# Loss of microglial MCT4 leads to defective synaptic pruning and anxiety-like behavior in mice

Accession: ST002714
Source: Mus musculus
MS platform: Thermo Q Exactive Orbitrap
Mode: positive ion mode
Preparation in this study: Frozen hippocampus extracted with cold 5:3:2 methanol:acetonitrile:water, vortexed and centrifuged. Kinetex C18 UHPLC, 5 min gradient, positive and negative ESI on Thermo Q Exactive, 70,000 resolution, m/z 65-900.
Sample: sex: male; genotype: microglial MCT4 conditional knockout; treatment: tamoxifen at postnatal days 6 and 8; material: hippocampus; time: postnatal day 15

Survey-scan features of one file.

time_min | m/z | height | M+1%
1.48 | 327.080 | 3.5e4 | -
1.48 | 127.972 | 3.2e4 | -
1.48 | 380.887 | 2.9e4 | -
1.48 | 151.076 | 2.8e4 | -
1.49 | 75.055 | 2.3e5 | -
1.49 | 142.959 | 1.3e5 | -
1.49 | 151.938 | 5.1e4 | -
1.49 | 183.982 | 4.9e4 | -
1.49 | 141.994 | 4.5e4 | -
1.49 | 113.036 | 4.4e4 | -
1.49 | 97.076 | 4.4e4 | -
1.49 | 138.055 | 3.2e4 | -
1.49 | 169.006 | 3.1e4 | -
1.49 | 98.016 | 9.1e4 | -
1.49 | 101.528 | 8.2e4 | -
1.49 | 108.518 | 6.9e4 | -
1.49 | 110.027 | 4.1e4 | -
1.49 | 391.284 | 3.9e4 | -
1.50 | 100.932 | 8.8e4 | -
1.50 | 199.076 | 3.8e4 | -
1.50 | 87.092 | 3.7e4 | -
1.50 | 154.059 | 3.2e4 | -
1.50 | 225.996 | 2.8e4 | -
1.50 | 114.972 | 2.3e5 | -
1.50 | 98.509 | 1.3e5 | -
1.50 | 182.977 | 1.1e5 | -
1.50 | 113.007 | 7.5e4 | -
1.50 | 177.980 | 6.1e4 | -
1.50 | 417.847 | 5.3e4 | -
1.50 | 183.138 | 3.6e4 | -
1.50 | 139.112 | 3.0e4 | -
1.51 | 113.960 | 1.4e5 | -
1.51 | 89.002 | 3.9e4 | -
1.51 | 138.986 | 3.9e4 | -
1.51 | 125.003 | 2.7e4 | -
1.52 | 168.920 | 7.4e4 | -
1.52 | 282.905 | 3.4e4 | -
1.53 | 186.956 | 4.7e5 | -
1.53 | 170.985 | 3.4e5 | -
1.53 | 90.977 | 2.9e5 | -
